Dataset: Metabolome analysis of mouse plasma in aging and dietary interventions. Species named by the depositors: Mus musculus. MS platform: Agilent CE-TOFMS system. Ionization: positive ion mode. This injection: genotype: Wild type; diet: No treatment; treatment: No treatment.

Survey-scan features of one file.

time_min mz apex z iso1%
2.52 162.996 2.7e3 - -
2.55 425.220 7.0e3 - -
2.56 151.091 3.5e3 - -
2.57 297.239 2.6e3 - -
2.58 66.465 5.0e3 - -
2.59 66.936 3.3e3 - -
2.59 83.149 3.0e3 - -
2.60 425.213 6.4e3 - -
2.61 67.171 3.3e3 - -
2.64 67.238 2.9e3 - -
2.66 134.997 4.3e3 - -
2.69 51.106 2.7e3 - -
2.70 66.024 8.7e3 - -
2.70 84.077 2.6e3 - -
2.72 66.907 3.5e3 - -
2.72 162.991 3.4e3 - -
2.76 68.020 4.3e3 - -
2.82 297.245 2.6e3 - -
2.87 107.073 3.7e3 - -
2.89 65.930 9.3e3 - -
2.90 66.160 1.3e4 - -
2.92 425.220 6.7e3 1 29
2.95 66.024 8.7e3 - -
2.98 162.990 2.8e3 - -
2.99 68.022 4.2e3 - -
2.99 182.033 2.7e3 - -
3.00 425.213 6.5e3 - -
3.02 151.091 3.6e3 - -
3.05 425.220 6.4e3 - -
3.06 67.403 2.4e3 - -
3.07 66.879 3.5e3 - -
3.08 197.229 2.5e3 - -
3.09 66.804 3.6e3 - -
3.10 66.380 6.1e3 - -
3.11 135.002 4.1e3 - -
3.11 297.239 2.7e3 - -
3.12 66.756 3.9e3 - -
3.12 87.081 2.8e3 - -
3.15 66.785 3.9e3 - -
3.15 162.995 2.9e3 - -
3.17 65.921 9.5e3 - -
3.18 65.996 8.7e3 - -
3.19 51.106 2.5e3 - -
3.20 97.171 8.6e3 - -
3.21 385.291 2.5e3 - -
3.22 162.990 3.0e3 - -
3.25 64.018 4.4e3 - -
3.25 165.003 2.4e3 - -
3.26 425.213 6.4e3 - -
3.27 66.286 7.0e3 - -
3.28 67.342 2.6e3 - -
3.30 66.973 3.0e3 - -
3.30 162.995 2.8e3 - -
3.34 369.301 4.4e3 - -
3.35 68.023 3.9e3 - -
3.35 66.917 3.3e3 - -
3.35 182.038 3.0e3 - -
3.36 87.081 2.6e3 - -
3.36 297.239 2.5e3 - -
3.38 97.216 2.5e3 - -
3.40 377.323 3.1e3 - -
3.41 67.026 3.3e3 - -
3.42 64.980 2.6e3 - -
3.45 297.239 2.7e3 1 21
3.46 66.973 3.1e3 - -
3.47 66.258 7.6e3 - -
3.48 151.096 3.6e3 - -
3.48 61.041 2.6e3 - -
3.49 425.213 6.6e3 - -
3.49 66.841 3.7e3 - -
3.50 66.024 8.6e3 - -
3.50 68.019 4.1e3 - -
3.50 107.072 3.9e3 - -
3.51 66.785 3.8e3 - -
3.52 297.245 2.7e3 - -
3.54 135.002 4.5e3 - -
3.54 151.091 3.6e3 - -
3.54 162.990 3.1e3 - -
3.55 66.028 9.0e3 - -
3.57 67.181 3.1e3 - -
3.57 68.072 2.8e3 - -
3.58 85.027 5.8e3 - -
3.58 66.884 3.4e3 - -
3.59 65.986 8.7e3 - -
3.59 67.238 2.9e3 - -
3.60 107.069 3.6e3 - -
3.61 385.291 2.6e3 - -
3.64 151.091 3.4e3 - -
3.65 425.213 6.3e3 - -
3.65 67.342 2.4e3 - -
3.66 51.106 2.6e3 - -
3.67 66.709 4.0e3 - -
3.68 83.149 3.0e3 - -
3.71 151.096 3.9e3 - -
3.71 162.995 2.7e3 - -
3.72 66.160 1.3e4 - -
3.72 66.196 1.0e4 - -
3.72 66.672 4.3e3 - -
3.75 182.038 2.5e3 - -
3.76 117.011 3.0e3 - -
3.77 64.019 3.6e3 - -
3.79 66.540 5.0e3 - -
3.80 66.625 4.6e3 - -
3.81 162.990 3.6e3 - -
3.84 67.030 3.1e3 - -
3.85 67.332 2.5e3 - -
3.86 107.073 3.8e3 - -
3.86 134.997 3.2e3 - -
3.87 65.743 1.4e4 - -
3.88 67.171 3.4e3 - -
3.90 457.353 3.0e3 - -
3.91 151.091 3.4e3 - -
3.91 67.209 2.9e3 - -
3.92 65.686 1.6e4 - -
3.95 425.213 6.3e3 - -
3.95 64.016 4.0e3 - -
3.95 162.995 2.5e3 - -
3.96 297.239 2.7e3 - -
3.97 51.106 2.6e3 - -
3.98 66.747 3.9e3 - -
4.05 182.033 2.9e3 - -
4.05 74.136 2.8e3 - -
4.06 66.160 1.3e4 - -
4.07 67.275 2.7e3 - -
4.08 183.211 2.5e3 - -
4.09 66.705 4.1e3 - -
4.10 97.211 5.2e3 - -
4.10 87.042 4.2e3 - -
4.10 66.860 3.3e3 - -
4.11 122.058 9.8e3 - -
4.12 64.019 4.3e3 - -
4.12 135.002 4.0e3 - -
4.14 151.090 3.6e3 - -
4.15 66.954 3.4e3 - -
4.15 87.079 2.5e3 - -
4.18 425.220 6.6e3 - -
4.21 65.865 1.0e4 - -
4.21 162.990 3.2e3 - -
4.21 64.979 2.6e3 - -
4.24 68.020 3.8e3 - -
4.24 297.238 2.7e3 - -
4.27 65.725 1.5e4 - -
4.28 83.149 2.9e3 - -
4.29 66.230 7.7e3 - -
4.29 182.033 3.0e3 - -
4.34 165.002 2.4e3 - -
4.35 65.883 1.1e4 - -
4.35 182.038 2.6e3 - -
4.36 66.455 5.6e3 - -
4.36 68.021 4.4e3 - -
4.36 67.370 2.4e3 - -
4.37 66.160 1.3e4 - -
4.38 151.091 3.5e3 - -
4.40 66.253 7.6e3 - -
4.41 68.076 2.5e3 - -
4.44 65.827 1.1e4 - -
4.45 297.239 2.5e3 - -
4.47 66.808 3.6e3 - -
4.48 66.874 3.4e3 - -
4.49 67.030 3.2e3 - -
4.51 183.211 2.5e3 - -
4.52 83.149 2.9e3 - -
4.57 425.219 6.8e3 - -
4.57 151.090 3.4e3 - -
4.57 162.995 3.0e3 - -
4.57 117.006 2.6e3 - -
4.58 65.719 1.4e4 - -
4.58 267.228 2.7e3 - -
4.61 66.159 1.3e4 - -
4.61 66.408 5.5e3 - -
4.64 65.696 1.7e4 - -
4.66 65.603 2.0e4 - -
4.67 66.028 8.5e3 - -
4.67 135.002 3.9e3 - -
4.67 66.973 3.1e3 - -
4.68 67.209 3.1e3 - -
4.69 297.239 2.4e3 - -
4.71 311.260 3.9e3 - -
4.71 68.071 2.7e3 - -
4.71 87.080 2.5e3 - -
4.74 425.219 6.8e3 - -
4.78 67.247 3.1e3 - -
4.81 297.246 2.8e3 - -
4.82 107.069 3.6e3 - -
4.84 66.785 3.6e3 - -
4.87 65.822 1.2e4 - -
4.88 66.606 4.6e3 - -
4.88 68.020 3.8e3 - -
4.88 134.997 3.4e3 - -
4.91 66.230 7.9e3 - -
4.96 135.002 3.7e3 - -
4.97 67.214 2.8e3 - -
4.99 84.076 2.5e3 - -
5.00 66.160 1.3e4 - -
5.00 117.011 3.1e3 - -
5.02 425.219 6.7e3 - -
5.04 67.025 3.2e3 - -
5.05 74.135 2.8e3 - -
5.06 68.017 3.7e3 - -
5.06 83.149 2.8e3 - -
5.07 165.058 3.0e3 - -
5.07 162.995 3.0e3 - -
5.10 66.230 7.8e3 - -
5.10 97.211 2.5e3 - -
5.14 66.493 4.9e3 - -
5.14 51.106 2.5e3 - -
5.16 66.766 3.6e3 - -
5.16 66.898 3.4e3 - -
5.16 413.331 2.8e3 - -
5.16 87.080 2.5e3 - -
5.17 135.002 3.8e3 - -
5.18 107.069 4.2e3 - -
5.21 66.160 1.2e4 - -
5.21 67.455 2.5e3 - -
5.22 162.990 3.0e3 - -
5.22 385.291 2.5e3 1 26
5.24 267.228 2.5e3 - -
5.28 162.995 2.9e3 - -
5.28 297.245 2.5e3 - -
5.34 65.996 8.9e3 - -
5.36 66.822 3.7e3 - -
5.37 74.135 2.7e3 - -
5.37 197.229 2.6e3 - -
5.38 151.096 3.9e3 - -
5.38 377.329 3.7e3 - -
5.39 66.024 8.5e3 - -
5.39 134.997 3.1e3 - -
5.44 67.323 2.7e3 - -
5.45 66.766 4.0e3 - -
5.46 66.230 7.8e3 - -
5.47 66.554 5.0e3 - -
5.48 66.869 3.6e3 - -
5.49 425.220 6.7e3 - -
5.49 66.483 5.3e3 - -
5.50 135.002 4.8e3 - -
5.50 66.747 3.9e3 - -
5.51 66.160 1.2e4 - -
5.51 66.024 9.0e3 - -
5.51 151.090 3.8e3 - -
5.55 83.149 2.9e3 - -
5.57 66.531 5.0e3 - -
5.58 425.213 6.2e3 - -
5.58 183.211 2.9e3 - -
5.58 182.033 2.7e3 - -
5.59 68.023 4.1e3 - -
5.59 135.002 3.4e3 - -
5.60 134.997 3.7e3 - -
5.60 162.990 3.6e3 - -
5.61 87.080 2.6e3 - -
5.65 68.019 4.0e3 - -
5.65 66.775 3.7e3 - -
5.65 67.351 2.6e3 - -
5.65 182.038 2.4e3 - -
5.67 65.612 2.0e4 - -
5.67 66.804 3.6e3 - -
5.67 297.239 2.5e3 - -
5.68 66.324 6.6e3 - -
5.68 66.648 4.5e3 - -
5.68 64.980 2.6e3 - -
5.69 66.559 4.6e3 - -
5.70 66.160 1.2e4 - -
5.72 134.997 3.7e3 - -
5.72 67.025 3.2e3 - -
5.74 65.714 1.5e4 - -
5.74 267.228 2.5e3 - -
5.75 65.775 1.3e4 - -
5.75 182.033 2.9e3 - -
5.77 65.949 9.6e3 - -
5.77 425.220 6.8e3 - -
5.84 66.766 3.8e3 - -
5.87 66.399 5.9e3 - -
5.87 182.038 2.5e3 - -
5.88 83.149 3.0e3 - -
5.90 66.296 6.6e3 - -
5.91 413.324 3.6e3 - -
5.91 487.358 3.1e3 - -
5.92 67.299 2.6e3 - -
5.92 68.076 2.6e3 - -
5.94 107.072 3.8e3 - -
5.94 267.235 2.4e3 - -
5.97 67.182 3.4e3 - -
5.97 67.337 2.7e3 - -
5.97 297.239 2.4e3 - -
5.98 66.427 5.6e3 - -
5.98 135.002 4.2e3 - -
5.98 413.331 3.1e3 1 36
5.99 162.995 3.1e3 - -
6.00 107.069 3.8e3 - -
6.00 66.818 3.6e3 - -
6.01 67.294 2.8e3 - -
6.02 68.021 4.0e3 - -
6.05 66.160 1.3e4 - -
6.05 66.512 5.0e3 - -
6.05 74.136 2.7e3 - -
6.06 107.072 3.4e3 - -
6.06 84.077 2.6e3 - -
6.08 66.229 8.8e3 - -
6.08 162.990 2.7e3 - -
6.09 68.071 2.6e3 - -
6.10 182.038 2.6e3 - -
6.12 66.196 1.2e4 - -
6.12 66.277 7.0e3 - -
6.12 66.535 5.1e3 - -
6.14 134.997 3.6e3 - -
6.15 66.728 3.7e3 - -
6.18 65.818 1.2e4 - -
6.18 66.024 8.7e3 - -
6.18 197.224 2.6e3 - -
6.21 83.149 2.9e3 - -
6.22 153.035 5.3e3 - -
6.22 84.913 2.9e3 - -
6.24 66.916 3.4e3 - -
6.24 67.025 3.1e3 - -
6.25 107.072 3.9e3 - -
6.26 84.962 2.6e3 - -
6.27 68.999 5.3e3 - -
6.27 311.254 4.9e3 - -
6.27 385.291 2.7e3 - -
6.28 66.578 4.6e3 - -
6.28 151.090 3.5e3 - -
6.29 135.002 4.3e3 - -
6.30 65.967 9.1e3 - -
6.30 66.667 4.3e3 - -
6.32 162.995 3.0e3 - -
6.32 457.353 2.8e3 - -
6.35 66.634 4.4e3 - -
6.35 183.211 2.4e3 - -
6.36 66.352 6.4e3 - -
6.36 66.404 5.7e3 - -
6.36 134.996 3.5e3 - -
6.40 138.032 1.4e4 - -
6.40 659.993 1.1e4 1 18
6.40 56.974 1.1e4 - -
6.40 441.190 9.9e3 1 26
6.40 327.229 7.9e3 1 24
6.40 101.001 6.8e3 - -
6.40 70.991 6.5e3 - -
6.40 415.283 6.0e3 1 24
6.40 385.279 5.1e3 - -
6.40 459.313 4.2e3 1 31
6.40 429.305 3.9e3 1 25
6.40 132.992 3.8e3 - -
6.40 269.191 3.7e3 - -
6.40 503.338 3.3e3 - -
6.40 313.217 3.3e3 - -
6.40 297.227 3.0e3 - -
6.40 401.270 2.8e3 - -
6.40 473.330 2.5e3 1 33
6.41 190.912 4.6e3 - -
6.41 326.209 4.2e3 - -
6.42 106.949 1.1e4 - -
6.42 659.984 1.1e4 1 18
6.42 124.923 5.0e3 - -
6.42 357.246 3.7e3 - -
6.44 133.028 2.8e3 - -
6.45 175.055 4.5e3 - -
6.46 68.016 3.4e3 - -
6.48 67.021 3.0e3 - -
6.51 64.018 4.4e3 - -
6.51 74.136 2.5e3 - -
6.51 267.234 2.4e3 - -
6.52 68.019 3.9e3 - -
6.52 135.002 3.5e3 - -
6.52 83.149 2.9e3 - -
6.52 413.331 2.4e3 - -
6.54 66.249 7.8e3 - -
6.54 66.719 4.0e3 - -
6.57 67.025 2.9e3 - -
6.57 64.985 2.6e3 - -
6.58 66.159 1.3e4 - -
6.60 66.390 5.9e3 - -
6.60 151.091 3.5e3 - -
6.61 67.238 2.6e3 - -
6.62 311.254 3.6e3 - -
6.64 65.967 8.9e3 - -
6.64 135.002 3.9e3 - -
6.65 162.990 3.4e3 - -
6.65 117.011 2.5e3 - -
6.66 66.653 4.3e3 - -
6.67 66.464 5.6e3 - -
6.67 311.261 3.1e3 - -
6.68 66.992 3.0e3 - -
6.69 107.072 3.9e3 - -
6.69 391.343 2.5e3 - -
6.71 425.220 5.9e3 - -
6.71 66.846 3.7e3 - -
6.72 413.324 3.0e3 - -
6.74 183.211 2.8e3 - -
6.75 66.230 8.2e3 - -
6.75 197.224 2.7e3 - -
6.79 97.172 8.6e3 - -
6.79 151.090 3.7e3 - -
6.79 83.149 3.2e3 - -
6.79 66.983 3.1e3 - -
6.80 65.514 2.4e4 - -
6.80 65.789 1.2e4 - -
6.82 107.069 3.4e3 - -
6.82 297.239 2.7e3 - -
6.85 64.980 2.6e3 - -
6.85 67.313 2.5e3 - -
